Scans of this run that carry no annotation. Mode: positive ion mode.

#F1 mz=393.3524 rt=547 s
91.0530 18
115.0750 19
119.0909 14
149.1301 30
161.1302 23
163.1578 17
187.1463 40
193.1053 29
219.2127 19
243.2028 18
255.2153 10
307.2403 17
393.3533 100

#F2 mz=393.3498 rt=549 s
123.1161 22
149.1309 26
158.9948 5
173.1250 25
189.1621 58
393.3474 100

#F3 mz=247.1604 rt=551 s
76.9675 4
124.0865 100
148.0855 16
165.1130 12
189.1162 6
206.1431 5

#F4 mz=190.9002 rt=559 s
124.0951 89
150.0669 88
190.9032 100

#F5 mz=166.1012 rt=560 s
84.0454 3
90.8879 2
96.0829 2
124.0865 49
125.0782 11
133.0907 2
148.0959 2
166.0974 100

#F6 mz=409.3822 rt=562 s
81.0706 20
95.0840 52
95.1189 4
123.0919 16
135.1145 21
137.1463 17
161.1301 29
173.1303 14
177.1687 15
189.1586 24
193.2406 26
205.1982 14
245.2220 16
409.3822 100

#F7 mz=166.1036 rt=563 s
95.0298 5
107.0645 6
123.0764 12
124.0868 100
125.0404 5
125.0785 13
141.8421 4
149.0727 5
157.1503 4

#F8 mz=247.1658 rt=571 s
124.0877 100
148.0888 12
165.1129 6
189.1099 4
206.1378 10
247.1663 37

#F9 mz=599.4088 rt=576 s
263.2071 18
599.4027 100

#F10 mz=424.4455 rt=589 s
152.4943 2
183.8097 14
318.8416 10
424.4460 100

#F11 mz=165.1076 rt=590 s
107.0372 8
107.0619 8
124.0840 28
126.1180 6
148.0845 34
165.1108 100

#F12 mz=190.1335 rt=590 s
161.0914 67
163.0630 100
174.1064 95
178.9025 95

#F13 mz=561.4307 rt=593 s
229.1966 10
257.1188 8
275.2043 30
276.2075 6
281.1489 7
281.1855 7
285.1631 10
285.2169 13
299.1551 5
323.2541 6
365.2124 8
423.2861 14
473.3772 6
501.3704 4
532.7295 7
561.4318 100

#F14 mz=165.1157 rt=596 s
124.0926 8
137.0388 4
148.0424 5
148.0900 16
165.1117 100

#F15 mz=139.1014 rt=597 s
97.0732 62
98.0609 94
111.0542 62
116.9739 66
122.0944 98
136.9388 100

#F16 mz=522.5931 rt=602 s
328.3206 10
433.4970 10
516.8179 6
520.7391 4
522.5984 100

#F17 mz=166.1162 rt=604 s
95.0651 4
123.8568 12
124.0873 100
125.0833 8
144.0174 5

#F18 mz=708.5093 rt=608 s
251.0557 15
304.9616 7
307.1352 13
327.0718 31
383.1419 42
383.1837 9
439.1993 45
495.2737 70
496.2908 22
551.3317 100
552.3503 12
607.3870 4
608.0143 6
659.9101 5
663.0494 7
663.4548 76
664.8372 8
708.5005 30

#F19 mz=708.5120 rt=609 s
327.0763 7
383.1427 20
384.1421 4
439.1942 19
439.2415 7
440.1936 4
495.2635 67
496.2716 3
551.3254 49
551.3745 7
552.3753 4
607.3937 39
608.3822 6
663.4510 100
663.5304 4
664.4641 27
708.5058 71

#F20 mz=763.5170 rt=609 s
78.1810 31
101.0673 100
348.3300 9
607.4172 17

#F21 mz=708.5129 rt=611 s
178.0881 3
251.0498 3
307.1121 4
327.0747 8
363.1853 4
383.1359 23
439.2007 36
440.2120 6
495.2641 44
495.3263 4
496.2804 6
551.3279 53
552.3246 6
607.3929 43
608.3945 10
608.4049 10
610.0996 4
663.4486 100
664.4609 29
708.5102 79

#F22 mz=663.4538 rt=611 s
265.9330 5
327.0840 36
327.1608 8
383.1396 47
384.1343 5
403.6712 4
434.0630 7
439.2039 55
439.2516 5
441.2328 6
488.2267 7
495.2616 100
496.2594 24
551.3267 47
551.3937 3
552.3163 7
557.5869 9
607.3955 54
608.3840 12
663.4476 65

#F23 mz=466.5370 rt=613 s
149.2479 14
357.1985 12
466.5391 100

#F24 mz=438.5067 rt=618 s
77.3603 21
195.0294 19
385.6269 10
438.5002 100

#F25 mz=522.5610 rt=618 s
256.2653 100
270.3055 73
431.5293 59
439.3447 23

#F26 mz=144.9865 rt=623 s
103.9547 14
121.9678 100
131.9619 17
144.9837 77

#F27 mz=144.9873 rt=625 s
103.9588 16
121.9672 100
131.9601 14

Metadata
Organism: Rosmarinus officinalis
Acquired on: Maxis II qTOF
Study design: 3D molecular cartography of a rosemary plant, mapping metabolite distribution across plant zones and organs (leaf, stem, flower). Samples were taken from numbered zones of one plant, with solvent blanks included.
Method: Maxis II qTOF
Setting: plant zone 9
Material: leaf
Study: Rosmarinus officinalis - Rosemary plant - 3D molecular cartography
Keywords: Rosmary, 3d molecular cartography
